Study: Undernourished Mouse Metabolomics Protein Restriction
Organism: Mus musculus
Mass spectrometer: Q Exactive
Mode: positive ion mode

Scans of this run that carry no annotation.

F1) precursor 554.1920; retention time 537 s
   Ion m/z  Abundance
    61.012         51
    73.049        856
    91.060        752
   104.110         26
   167.060         77
   209.018         51
   223.070        583
   225.049       1000
   227.029        146
   267.006        129
   268.986        149
   281.059         36
   283.039        150
   285.018        710
   297.091         57
   299.070        511
   355.079        897
   359.036         34
   371.112        571
   373.090         41

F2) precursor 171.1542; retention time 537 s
   Ion m/z  Abundance
    55.056        185
    72.046       1000
    83.088        231
    89.073        834
   100.115        172
   110.943         30
   111.092         30
   149.030         31
   171.154        880

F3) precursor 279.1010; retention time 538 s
   Ion m/z  Abundance
    57.072         29
    91.057         36
    92.052         43
    95.088         27
    95.869         24
   105.072         43
   106.076         31
   108.048         56
   117.073         37
   124.091         97
   149.028        229
   156.016         58
   173.056         49
   192.095         31
   201.052        333
   204.049        127
   219.063        398
   233.139         48
   237.806         28
   251.944         26
   279.101       1000

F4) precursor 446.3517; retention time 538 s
   Ion m/z  Abundance
    55.056        148
    57.072        101
    67.056         58
    69.072        302
    71.088         62
    79.056         29
    81.072         98
    83.088        143
    93.073         35
    95.088         69
    97.104         82
   107.088         45
   109.104         51
   111.120         32
   122.077         40
   123.084         43
   137.100         78
   149.101        118
   150.072         54
   150.104         41
   151.080        404
   163.116         69
   165.096       1000
   166.099        322
   173.101         32
   175.117         49
   177.095         39
   191.112        134
   203.112         41
   204.117         42
   205.128         90
   206.131         62
   400.343         39
   427.369         46
   428.370        127
   446.350        240

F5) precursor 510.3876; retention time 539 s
   Ion m/z  Abundance
    57.072        125
    67.056        116
    69.072         98
    81.072        170
    83.088         94
    95.088        167
   105.073         82
   107.088         87
   109.104        114
   114.965         51
   133.105         93
   135.121        147
   142.030       1000
   147.121        154
   149.137         56
   161.136         92
   194.965         59
   369.363        336

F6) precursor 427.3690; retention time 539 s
   Ion m/z  Abundance
    55.056         90
    59.948         49
    69.072        159
    83.088         57
    95.088         82
   133.007         47
   141.066         47
   149.100         54
   151.080         65
   165.096       1000
   269.767         49
   289.224         64
   427.369        133

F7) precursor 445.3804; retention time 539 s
   Ion m/z  Abundance
    55.056        115
    57.072         80
    69.072        276
    81.072        101
    83.088         83
    95.088         62
    97.104         77
   109.104         51
   119.088         35
   121.104         58
   137.100         45
   149.100        112
   165.096       1000
   177.096         72
   179.112         49
   189.096         69
   191.112         89
   203.112         57
   205.128        120
   261.231         41
   309.188         43
   338.203         45
   368.109         42
   371.304         39
   427.368        172

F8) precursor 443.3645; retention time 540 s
   Ion m/z  Abundance
    55.056         72
    67.056         68
    69.072        130
    70.961         49
    81.072        164
    83.088        117
    95.088        223
   107.089         75
   109.105        138
   137.100         76
   149.100        155
   165.096       1000
   177.096        138
   205.128        213
   257.103         73
   300.700         59
   366.986         72
   443.365        126

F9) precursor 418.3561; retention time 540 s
   Ion m/z  Abundance
    55.056         86
    67.056         32
    69.072        127
    79.056         43
    81.072        115
    83.088         55
    95.088        106
    97.104         54
   107.125         40
   108.060        100
   109.068         97
   109.104         87
   121.069        116
   123.047         44
   136.056        439
   137.064       1000
   138.071        415
   149.064         57
   149.100         70
   150.072        130
   151.079         64
   161.064        114
   163.080         56
   177.096        839
   191.113         51
   400.345        631
   418.356        959

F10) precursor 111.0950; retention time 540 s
   Ion m/z  Abundance
    62.033          7
    68.052          7
    69.047         16
    70.067        180
    83.063         15
    88.007          9
    93.048         25
    94.068         12
   111.095       1000

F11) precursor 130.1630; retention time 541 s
   Ion m/z  Abundance
    57.072        109
    70.067         11
    74.099        126
    78.001         13
    84.083         15
    86.099         16
    87.007         83
    88.115        391
   113.967         14
   130.163       1000

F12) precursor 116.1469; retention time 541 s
   Ion m/z  Abundance
    55.056         11
    56.051         13
    57.072         13
    60.046         11
    70.067         44
    71.088         14
    72.083         27
    74.099        473
    79.056         10
    81.072         34
    98.099        277
   100.115         13
   116.147       1000

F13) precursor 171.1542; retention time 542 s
   Ion m/z  Abundance
    55.056        218
    72.046       1000
    83.088        240
    88.911         29
    89.073        880
   100.115        239
   109.948         35
   171.154        983

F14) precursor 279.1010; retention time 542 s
   Ion m/z  Abundance
    91.057         39
    92.052         85
   105.073         31
   108.048         74
   117.073         27
   124.090        116
   137.837         23
   149.027        233
   156.015         63
   173.056         46
   201.052        306
   204.050        111
   219.063        448
   271.220         28
   279.101       1000

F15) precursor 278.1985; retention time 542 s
   Ion m/z  Abundance
    84.083         66
    91.057        333
   105.073        268
   117.073        263
   155.090         77
   179.091         53
   191.091        175
   195.076         49
   201.053         62
   205.106         64
   218.114         74
   219.064         73
   233.139        211
   278.198       1000

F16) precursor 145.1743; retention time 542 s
   Ion m/z  Abundance
    55.056         23
    62.931        397
    72.083         25
   100.115        365
   103.958         56
   121.970       1000

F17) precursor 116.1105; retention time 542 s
   Ion m/z  Abundance
    57.072         38
    60.046         32
    70.067        120
    71.088         43
    72.083         68
    74.099       1000
    79.056         25
    81.072         59
    98.099        605
   116.110        255

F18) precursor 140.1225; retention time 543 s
   Ion m/z  Abundance
    55.031         93
    58.067       1000
    69.072        115
    70.067        207
    72.083         76
    83.063        369
   116.975        187
   123.096         56
   140.122         63

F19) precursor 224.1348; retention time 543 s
   Ion m/z  Abundance
    55.936         22
    56.944        162
    58.067         60
    60.083         30
    72.939        197
    73.067         38
    74.955         54
    79.057         55
    90.950         24
    91.057         60
    93.073        184
    96.940         48
    97.972        287
   102.951         44
   113.967       1000
   114.951         47
   121.068         57
   131.978        190
   132.962         32
   137.968         41
   141.963        503
   155.980        155
   156.987         38
   159.974        677
   165.060        117
   177.962         79
   182.990         50
   200.978        147
   203.033         22
   224.134        263

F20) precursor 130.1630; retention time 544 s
   Ion m/z  Abundance
    57.072        105
    74.099        117
    78.001         16
    84.083         10
    86.099          9
    87.007         51
    88.115        413
   113.967          9
   130.163       1000

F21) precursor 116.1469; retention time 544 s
   Ion m/z  Abundance
    55.056         17
    57.072         15
    70.067         46
    71.088         14
    72.083         36
    74.099        485
    81.072         37
    98.099        285
   100.115         12
   116.147       1000

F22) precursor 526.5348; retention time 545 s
   Ion m/z  Abundance
    55.056         53
    57.072         68
    60.046       1000
    81.072        100
    89.109         57
   149.858         54
   270.287        176
   282.287        245
   300.298        317
   322.692         54
   526.535        418

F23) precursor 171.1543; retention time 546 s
   Ion m/z  Abundance
    55.056        157
    61.965         30
    65.000         33
    72.046       1000
    72.083         37
    83.088        281
    89.073        617
   100.115        199
   111.969         32
   113.111        112
   171.154        804

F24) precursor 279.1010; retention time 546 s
   Ion m/z  Abundance
    91.057         33
    92.052         70
   108.047         91
   117.073         26
   124.090         84
   129.073         28
   149.028        167
   156.015         43
   173.056         57
   201.052        229
   201.188         24
   204.049        103
   219.063        325
   279.101       1000

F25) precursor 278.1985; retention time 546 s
   Ion m/z  Abundance
    53.914         49
    71.883         57
    72.012         60
    72.971         55
    84.083        116
    91.057        479
   105.073        378
   117.073        229
   179.090         88
   191.092        174
   205.107        115
   211.991         67
   218.115         95
   219.063        106
   233.140        331
   235.772         64
   251.030         70
   278.198       1000

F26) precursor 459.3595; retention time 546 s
   Ion m/z  Abundance
    55.056        118
    57.072         52
    67.056         50
    69.072        162
    81.072        108
    83.088         91
    93.072         51
    95.088        108
    97.104         71
   107.089         46
   109.104         98
   111.120         30
   121.105         38
   135.084         34
   137.100         81
   139.115         29
   149.101        159
   149.137         34
   163.117         97
   165.074         38
   165.096       1000
   175.117         40
   177.096        101
   191.112         42
   199.118         40
   203.113         46
   203.148         48
   205.128        122
   219.144         31
   261.220         29
   333.969         27
   357.696         28
   395.342         33
   413.358         63
   441.350        171
   459.360         86

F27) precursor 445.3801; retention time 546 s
   Ion m/z  Abundance
    55.056        115
    57.072        144
    68.051         50
    69.072        189
    69.898         61
    81.072        112
    83.088        194
    91.953         58
    93.073         84
    95.088        107
    97.104        148
   109.104        128
   140.824         68
   149.100        197
   163.117         75
   165.096       1000
   179.112        116
   191.114         95
   203.113         78
   205.128        194
   370.978         66
   427.368        392

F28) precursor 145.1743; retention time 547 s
   Ion m/z  Abundance
    55.056         23
    62.931        391
    72.083         30
   100.115        354
   103.958         51
   121.970       1000
   122.973         26
   131.965         20

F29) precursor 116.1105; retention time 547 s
   Ion m/z  Abundance
    55.056         22
    56.051         38
    57.072         37
    58.067         23
    60.046         30
    70.067        108
    71.088         38
    72.083         66
    74.099       1000
    79.056         29
    81.072         70
    98.074         24
    98.099        661
   116.110        278

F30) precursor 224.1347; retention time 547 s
   Ion m/z  Abundance
    56.944        244
    58.067         38
    72.939        220
    73.067         65
    74.955         34
    79.056         49
    83.932         32
    90.950         41
    91.057         66
    93.072        163
    96.941         49
    97.972        292
   102.951         40
   107.875         31
   113.967       1000
   119.053         44
   121.068         80
   130.970         39
   131.978        156
   137.968         37
   141.963        523
   155.979        175
   156.988         63
   159.974        569
   165.059         88
   177.962         83
   182.991         44
   185.831         34
   200.978        143
   224.135        190

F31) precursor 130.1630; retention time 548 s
   Ion m/z  Abundance
    57.072        105
    70.067          9
    72.083         12
    74.026         10
    74.099        122
    78.001         17
    84.083         13
    86.099         12
    87.007         72
    88.115        418
   113.967          9
   130.163       1000

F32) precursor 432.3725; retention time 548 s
   Ion m/z  Abundance
    69.072         28
    95.088         58
   105.073         53
   107.052         34
   122.076         75
   123.084         87
   135.084         23
   150.072        217
   151.080       1000
   152.088         65
   164.088         44
   191.112        179
   414.361        899

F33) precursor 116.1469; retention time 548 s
   Ion m/z  Abundance
    55.056         11
    56.051         21
    57.072         24
    60.046         11
    70.067         39
    71.088         27
    72.083         37
    74.099        450
    81.072         34
    98.074         11
    98.099        290
   100.115         17
   116.147       1000

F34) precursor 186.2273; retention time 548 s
   Ion m/z  Abundance
    57.072        101
    71.040         10
    71.083         10
    74.099         64
    81.996          9
   118.971         30
   119.979         17
   128.147         15
   130.163        195
   161.088         10
   171.178         11
   186.227       1000

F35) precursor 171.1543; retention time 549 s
   Ion m/z  Abundance
    55.056        210
    72.046       1000
    73.967         41
    83.088        297
    89.074        833
    90.049         47
   100.115        386
   171.154        849

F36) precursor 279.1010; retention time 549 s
   Ion m/z  Abundance
    81.107         22
    92.052         51
   108.047         65
   117.073         27
   124.090         74
   149.027        162
   156.015         62
   201.052        239
   204.050         92
   219.063        276
   279.101       1000

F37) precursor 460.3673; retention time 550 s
   Ion m/z  Abundance
    55.056         24
    67.056         21
    69.072         40
    81.072         28
    93.073         28
   109.104         46
   119.089         54
   121.068        112
   135.084         32
   136.092        126
   137.100        114
   149.100         40
   164.088        301
   165.096       1000
   166.100         45
   177.096         30
   203.113         24
   205.128         81
   414.361         75
   442.356         98
   460.368        536

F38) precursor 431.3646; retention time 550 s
   Ion m/z  Abundance
    55.056         69
    59.983         42
    69.072        136
    71.088         54
    83.088        110
    95.088         94
   105.073        127
   109.105         42
   123.084         62
   141.125         46
   149.100         76
   150.072        118
   151.080       1000
   165.096         70
   167.075         67
   177.096         73
   191.112        263
   200.066         48
   205.128         53
   273.727         45
   403.275         49
   413.353         65
   414.360        205
   417.957         50

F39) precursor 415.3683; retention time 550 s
   Ion m/z  Abundance
    67.056         59
    76.933         39
    95.089         49
   110.048         46
   123.084        108
   151.080       1000
   165.096         50
   177.096        131
   191.112        416
   205.128         71
   232.247         43
   321.970         57
   415.364        107

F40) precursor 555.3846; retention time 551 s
   Ion m/z  Abundance
    55.056         48
    58.982         37
    67.056         95
    77.913         39
    81.072        112
    91.057         50
    93.073        123
    95.088        232
   105.073        101
   107.089        144
   109.068         43
   109.104        124
   119.089         92
   121.105        100
   123.120         68
   133.105         64
   135.120         54
   151.080         97
   154.066         82
   163.153         66
   168.092         49
   169.090         80
   181.091         73
   197.086       1000
   237.117         85
   273.063         48
